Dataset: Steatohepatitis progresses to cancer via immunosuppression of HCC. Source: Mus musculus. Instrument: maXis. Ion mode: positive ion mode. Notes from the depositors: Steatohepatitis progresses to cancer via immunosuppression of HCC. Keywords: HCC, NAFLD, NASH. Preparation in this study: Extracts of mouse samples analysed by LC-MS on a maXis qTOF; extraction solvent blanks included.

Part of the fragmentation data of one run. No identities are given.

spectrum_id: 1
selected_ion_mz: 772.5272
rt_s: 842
m_z: [83.081, 120.966, 142.082, 147.113, 164.005, 175.145, 184.068, 185.989, 326.283, 463.213, 464.230, 609.533, 610.570, 612.585, 631.519, 729.485, 730.495, 768.572, 769.447, 769.688, 770.509, 772.531]
int: [4.73, 5.76, 6.79, 4.94, 15.22, 4.94, 5.35, 7.20, 5.55, 5.55, 4.73, 5.76, 8.03, 4.73, 8.03, 20.78, 7.20, 5.76, 7.61, 7.20, 5.35, 100.00]

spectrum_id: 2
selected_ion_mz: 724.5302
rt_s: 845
m_z: [121.103, 135.123, 146.979, 159.060, 277.191, 279.264, 361.276, 362.276, 364.259, 365.263, 433.363, 484.277, 485.283, 512.398, 542.518, 543.491, 583.501, 584.517, 721.521, 721.567, 722.573, 724.533]
int: [6.17, 5.85, 4.91, 3.87, 4.39, 5.54, 56.88, 16.94, 22.70, 7.84, 3.87, 10.35, 6.27, 4.29, 3.76, 6.69, 16.11, 12.02, 3.97, 10.46, 8.37, 100.00]

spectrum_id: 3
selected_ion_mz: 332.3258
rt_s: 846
m_z: [109.103, 119.085, 207.031, 207.116, 239.239, 240.270, 315.274, 330.163, 332.327]
int: [8.92, 33.08, 7.06, 9.30, 6.32, 6.32, 7.06, 7.81, 100.00]

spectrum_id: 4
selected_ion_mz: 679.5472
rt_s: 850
m_z: [145.011, 205.191, 284.868, 298.272, 306.258, 339.249, 364.301, 427.326, 536.532, 537.475, 538.490, 608.525, 608.564, 609.470, 609.545, 658.481, 675.518, 676.520, 676.577, 677.250, 677.554, 679.549]
int: [3.34, 3.34, 3.34, 3.45, 3.13, 10.23, 3.55, 3.13, 2.71, 6.79, 3.65, 2.82, 2.71, 2.61, 3.03, 2.71, 3.55, 3.65, 5.84, 2.71, 6.16, 100.00]

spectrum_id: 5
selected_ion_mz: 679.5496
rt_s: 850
m_z: [95.086, 121.104, 150.131, 171.118, 188.100, 190.084, 194.120, 262.248, 339.272, 371.217, 432.368, 442.350, 537.491, 537.535, 618.505, 660.602, 661.599, 676.530, 676.595, 677.456, 677.570, 679.546]
int: [2.13, 2.56, 2.13, 2.63, 2.06, 1.85, 2.06, 2.56, 3.27, 1.85, 2.63, 3.06, 4.19, 2.20, 2.49, 2.06, 2.49, 3.63, 2.84, 3.70, 3.13, 100.00]

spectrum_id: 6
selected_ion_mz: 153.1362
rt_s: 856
m_z: [125.104, 153.136]
int: [6.22, 100.00]

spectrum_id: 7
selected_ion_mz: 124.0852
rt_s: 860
m_z: [123.087, 124.037, 124.084]
int: [14.38, 7.84, 100.00]

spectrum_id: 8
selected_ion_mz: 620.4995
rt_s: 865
m_z: [191.103, 202.119, 214.089, 217.141, 231.156, 241.247, 264.267, 308.124, 323.146, 576.449, 577.437, 578.452, 579.477, 591.454, 602.469, 604.467, 605.471, 606.481, 617.422, 617.498, 618.481, 620.503]
int: [2.66, 7.59, 2.98, 3.63, 2.06, 2.66, 2.01, 2.22, 2.71, 4.93, 3.85, 3.20, 2.82, 2.06, 2.28, 48.71, 22.62, 5.37, 2.44, 4.28, 8.08, 100.00]

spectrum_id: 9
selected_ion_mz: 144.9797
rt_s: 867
m_z: [121.943, 121.965, 122.959, 123.962, 131.963, 132.957, 143.109, 144.978]
int: [7.23, 100.00, 4.65, 16.02, 20.67, 4.39, 3.88, 36.43]

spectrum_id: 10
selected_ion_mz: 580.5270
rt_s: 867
m_z: [80.048, 102.053, 254.243, 262.251, 263.250, 280.260, 281.290, 282.275, 283.274, 298.275, 299.305, 322.271, 323.275, 326.299, 340.282, 341.282, 537.534, 538.537, 562.543, 578.503, 578.556, 580.527]
int: [1.01, 6.05, 1.36, 10.50, 2.29, 5.28, 1.19, 8.47, 1.12, 1.22, 1.57, 5.16, 1.95, 1.39, 17.61, 5.17, 9.48, 3.75, 1.79, 1.19, 1.02, 100.00]

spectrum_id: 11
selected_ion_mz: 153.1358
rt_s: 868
m_z: [110.082, 153.138]
int: [6.63, 100.00]

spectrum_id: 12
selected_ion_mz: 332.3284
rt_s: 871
m_z: [91.054, 117.065, 119.002, 119.085, 120.085, 121.090, 124.093, 151.008, 207.094, 207.122, 212.239, 215.249, 231.063, 240.262, 307.153, 312.011, 330.243, 332.328]
int: [16.28, 1.95, 3.07, 11.82, 2.05, 2.23, 2.05, 2.51, 2.98, 1.67, 8.18, 3.63, 2.14, 11.25, 1.86, 1.58, 3.53, 100.00]

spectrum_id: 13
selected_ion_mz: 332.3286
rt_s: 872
m_z: [85.099, 91.053, 105.071, 117.067, 119.084, 120.087, 125.134, 144.990, 165.108, 184.975, 212.237, 214.253, 215.256, 230.150, 235.997, 240.265, 241.266, 252.193, 270.072, 289.143, 290.150, 332.328]
int: [2.41, 8.15, 3.21, 2.18, 27.56, 13.66, 2.98, 2.41, 3.21, 2.18, 3.90, 2.18, 1.84, 3.33, 2.30, 14.00, 5.05, 3.21, 1.72, 2.41, 3.67, 100.00]

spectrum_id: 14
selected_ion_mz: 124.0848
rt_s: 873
m_z: [92.036, 124.085]
int: [1.80, 100.00]

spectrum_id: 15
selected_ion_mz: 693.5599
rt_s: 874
m_z: [115.037, 184.067, 195.071, 215.171, 256.185, 275.195, 353.270, 354.267, 375.284, 376.291, 393.311, 415.279, 418.287, 422.084, 622.554, 631.597, 690.136, 690.492, 690.568, 691.461, 691.540, 693.559]
int: [1.19, 4.48, 1.23, 1.11, 1.11, 1.26, 2.30, 1.30, 2.49, 1.23, 1.61, 3.49, 1.46, 1.34, 1.38, 1.26, 1.15, 2.41, 3.83, 4.40, 2.80, 100.00]

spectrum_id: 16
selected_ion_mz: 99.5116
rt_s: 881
m_z: [78.999, 79.998, 83.997, 88.003, 89.001, 92.950, 93.002, 97.008, 98.007]
int: [11.24, 10.49, 13.11, 60.69, 7.49, 18.35, 10.11, 100.00, 53.96]

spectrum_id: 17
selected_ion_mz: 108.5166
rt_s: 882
m_z: [82.998, 84.003, 87.005, 88.004, 89.948, 98.012, 106.012, 107.016]
int: [12.45, 11.98, 15.67, 28.56, 8.29, 100.00, 12.90, 11.98]

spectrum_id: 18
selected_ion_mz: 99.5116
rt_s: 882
m_z: [74.937, 78.999, 87.002, 88.004, 89.002, 90.943, 90.997, 92.950, 93.001, 97.010, 97.098, 98.006]
int: [7.41, 39.87, 10.94, 100.00, 8.29, 3.17, 4.06, 3.53, 5.82, 76.37, 5.11, 56.59]

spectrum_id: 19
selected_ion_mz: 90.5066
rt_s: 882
m_z: [77.998, 78.997, 83.998, 87.004, 88.003, 89.002]
int: [11.04, 17.15, 3.10, 30.83, 100.00, 5.20]

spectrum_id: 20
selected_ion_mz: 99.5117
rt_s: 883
m_z: [77.998, 78.999, 87.005, 88.003, 89.002, 96.010, 97.009, 98.005]
int: [12.71, 9.71, 35.57, 61.72, 14.65, 19.59, 100.00, 30.54]

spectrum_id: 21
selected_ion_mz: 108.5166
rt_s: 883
m_z: [78.003, 82.998, 86.006, 87.004, 90.952, 94.011, 95.010, 96.008, 97.000, 97.949, 98.012, 98.114, 98.950, 99.017, 99.946, 100.946, 105.019, 106.016, 107.009]
int: [17.99, 4.94, 12.90, 100.00, 3.19, 7.32, 5.10, 60.99, 5.10, 4.78, 34.86, 5.57, 3.50, 3.66, 3.50, 4.78, 7.96, 4.14, 4.14]

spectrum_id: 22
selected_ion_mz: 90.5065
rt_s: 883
m_z: [77.999, 78.999, 83.998, 87.004, 88.003, 88.026, 89.002]
int: [14.72, 10.56, 3.93, 100.00, 62.94, 4.17, 6.63]

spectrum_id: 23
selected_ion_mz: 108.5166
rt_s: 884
m_z: [78.000, 82.996, 86.008, 87.004, 96.008, 97.011, 98.014, 99.011, 105.011]
int: [22.68, 4.76, 9.96, 100.00, 46.02, 4.39, 21.63, 3.57, 5.28]

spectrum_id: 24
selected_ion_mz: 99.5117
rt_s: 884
m_z: [77.999, 82.997, 83.995, 87.004, 88.004, 89.001, 91.007, 92.946, 96.009, 97.009, 98.007]
int: [15.58, 7.79, 6.56, 54.74, 100.00, 5.53, 9.22, 5.12, 80.96, 77.25, 34.62]

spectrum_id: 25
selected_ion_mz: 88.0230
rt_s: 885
m_z: [76.003, 77.957, 77.998, 86.005, 86.025]
int: [19.72, 23.36, 100.00, 56.95, 21.90]

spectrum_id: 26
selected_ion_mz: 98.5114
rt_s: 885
m_z: [77.998, 79.000, 83.996, 85.943, 87.004, 88.003, 88.095, 89.002, 90.006, 93.001, 95.012, 96.008, 97.010]
int: [3.38, 3.00, 3.63, 3.88, 100.00, 9.51, 3.63, 8.51, 3.13, 3.63, 4.38, 62.84, 77.73]

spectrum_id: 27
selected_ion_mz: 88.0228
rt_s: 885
m_z: [77.999, 82.997, 86.008]
int: [100.00, 31.28, 30.24]

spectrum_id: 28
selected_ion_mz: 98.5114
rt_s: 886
m_z: [77.981, 77.998, 79.001, 82.996, 86.008, 87.004, 88.003, 95.009, 96.009, 96.992, 97.010]
int: [3.43, 11.21, 5.06, 6.23, 7.87, 100.00, 17.53, 5.76, 52.39, 3.43, 14.49]

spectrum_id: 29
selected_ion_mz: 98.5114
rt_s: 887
m_z: [77.998, 86.005, 87.004, 88.005, 90.947, 95.010, 96.009, 97.008]
int: [11.77, 9.78, 100.00, 15.49, 5.98, 4.80, 58.15, 15.49]

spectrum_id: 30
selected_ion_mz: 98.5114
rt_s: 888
m_z: [78.000, 79.016, 82.995, 86.006, 87.004, 87.079, 88.003, 89.076, 90.948, 95.010, 96.008, 97.010]
int: [22.92, 3.07, 3.79, 11.01, 100.00, 3.07, 7.76, 3.07, 7.49, 5.33, 60.74, 13.09]

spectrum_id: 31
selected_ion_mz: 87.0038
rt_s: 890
m_z: [75.906, 77.002, 80.015, 84.015, 87.003]
int: [24.62, 100.00, 19.23, 48.44, 50.00]

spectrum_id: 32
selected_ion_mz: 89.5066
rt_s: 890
m_z: [77.999, 86.006, 87.004]
int: [17.94, 5.67, 100.00]

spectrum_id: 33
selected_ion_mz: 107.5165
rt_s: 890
m_z: [76.999, 84.014, 86.006, 87.005, 88.953, 90.905, 93.018, 95.011, 96.009, 97.952, 98.015, 99.015, 102.024]
int: [14.14, 5.65, 100.00, 15.16, 9.77, 3.86, 31.37, 7.20, 10.03, 5.40, 9.00, 8.23, 6.68]

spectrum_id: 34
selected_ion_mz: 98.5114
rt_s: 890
m_z: [77.999, 86.005, 87.004, 90.946, 96.008, 97.009]
int: [16.33, 7.99, 100.00, 6.38, 51.95, 3.97]

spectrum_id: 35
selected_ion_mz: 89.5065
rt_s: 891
m_z: [77.999, 86.007, 87.004]
int: [13.68, 8.38, 100.00]

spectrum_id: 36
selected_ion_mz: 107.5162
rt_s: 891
m_z: [77.003, 77.018, 77.998, 81.999, 84.015, 86.006, 87.002, 88.931, 88.952, 93.009, 93.019, 95.009, 96.008, 97.946, 99.012, 102.024, 105.013]
int: [42.60, 20.46, 15.34, 15.34, 23.86, 100.00, 18.75, 11.36, 15.91, 14.21, 19.89, 46.02, 16.48, 14.21, 23.29, 14.21, 19.89]

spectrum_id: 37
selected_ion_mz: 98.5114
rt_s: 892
m_z: [77.999, 87.004, 90.947, 95.009, 96.009, 97.008]
int: [13.26, 100.00, 4.71, 4.43, 59.96, 3.09]

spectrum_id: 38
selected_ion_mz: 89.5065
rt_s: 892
m_z: [77.998, 86.006, 87.004]
int: [9.55, 8.28, 100.00]

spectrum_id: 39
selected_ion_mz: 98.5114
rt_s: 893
m_z: [77.999, 82.995, 87.004, 88.004, 90.948, 95.011, 96.009]
int: [18.74, 3.98, 100.00, 3.82, 4.10, 6.87, 47.78]

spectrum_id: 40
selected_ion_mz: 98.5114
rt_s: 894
m_z: [77.999, 82.996, 86.008, 87.004, 88.007, 90.011, 90.947, 95.010, 95.961, 96.009, 97.009]
int: [14.72, 3.12, 8.66, 100.00, 5.17, 4.33, 5.17, 12.25, 3.03, 63.53, 12.62]

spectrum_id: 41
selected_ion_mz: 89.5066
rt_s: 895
m_z: [77.998, 86.005, 87.004]
int: [11.20, 4.58, 100.00]

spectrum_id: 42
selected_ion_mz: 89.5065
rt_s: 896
m_z: [77.999, 86.006, 87.004]
int: [12.93, 7.09, 100.00]

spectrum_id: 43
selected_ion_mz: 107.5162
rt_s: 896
m_z: [77.001, 84.014, 85.944, 86.007, 87.004, 88.950, 93.020, 95.012, 104.016]
int: [13.28, 11.33, 7.81, 100.00, 11.33, 7.81, 25.00, 63.67, 13.28]

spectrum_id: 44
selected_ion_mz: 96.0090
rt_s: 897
m_z: [77.999, 85.007, 86.006, 87.004, 90.948, 96.009]
int: [16.35, 5.56, 12.37, 100.00, 11.07, 36.08]

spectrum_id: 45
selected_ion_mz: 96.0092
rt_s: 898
m_z: [77.999, 86.008, 87.004, 90.948, 96.008]
int: [12.76, 5.43, 100.00, 7.11, 27.83]

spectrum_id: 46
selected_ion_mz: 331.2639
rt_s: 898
m_z: [143.859, 172.864, 180.884, 189.876, 190.869, 196.880, 197.890, 198.895, 200.880, 208.882, 226.895, 236.876, 246.859, 252.897, 254.883, 263.903, 264.871, 265.869, 282.882, 284.881, 309.906, 329.255]
int: [13.95, 11.20, 18.47, 14.93, 20.24, 10.61, 23.18, 12.18, 11.99, 19.85, 12.96, 10.22, 58.35, 10.22, 11.79, 14.34, 85.25, 12.96, 100.00, 10.80, 25.93, 11.00]

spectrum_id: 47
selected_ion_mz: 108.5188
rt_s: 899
m_z: [77.999, 82.996, 86.006, 87.004, 88.005, 96.009, 97.009, 99.013, 99.947]
int: [16.80, 3.91, 8.33, 100.00, 3.20, 33.59, 5.20, 3.21, 10.61]

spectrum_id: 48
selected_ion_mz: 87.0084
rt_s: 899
m_z: [74.939, 77.001, 77.999, 81.932, 81.998, 82.985, 84.958]
int: [12.27, 26.74, 100.00, 7.23, 9.75, 18.24, 38.99]

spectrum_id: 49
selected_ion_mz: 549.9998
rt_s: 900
m_z: [74.933, 95.010, 115.958, 133.971, 185.950, 236.956, 245.937, 247.928, 370.984, 440.471, 451.944, 517.984, 518.491, 525.992, 526.992, 527.492, 527.995, 529.005, 536.991, 537.494, 537.990, 538.497]
int: [11.09, 4.93, 11.29, 11.50, 4.38, 4.24, 3.70, 12.18, 3.56, 4.65, 3.90, 8.49, 3.97, 6.84, 100.00, 16.83, 5.07, 3.56, 5.34, 6.77, 6.09, 4.04]

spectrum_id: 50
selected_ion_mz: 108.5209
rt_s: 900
m_z: [77.999, 86.006, 87.004, 96.009, 99.947, 105.014]
int: [18.62, 10.91, 100.00, 35.25, 9.87, 3.02]

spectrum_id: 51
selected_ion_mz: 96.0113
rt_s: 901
m_z: [77.998, 86.007, 87.004, 90.948, 96.010]
int: [10.49, 13.94, 100.00, 12.02, 27.29]
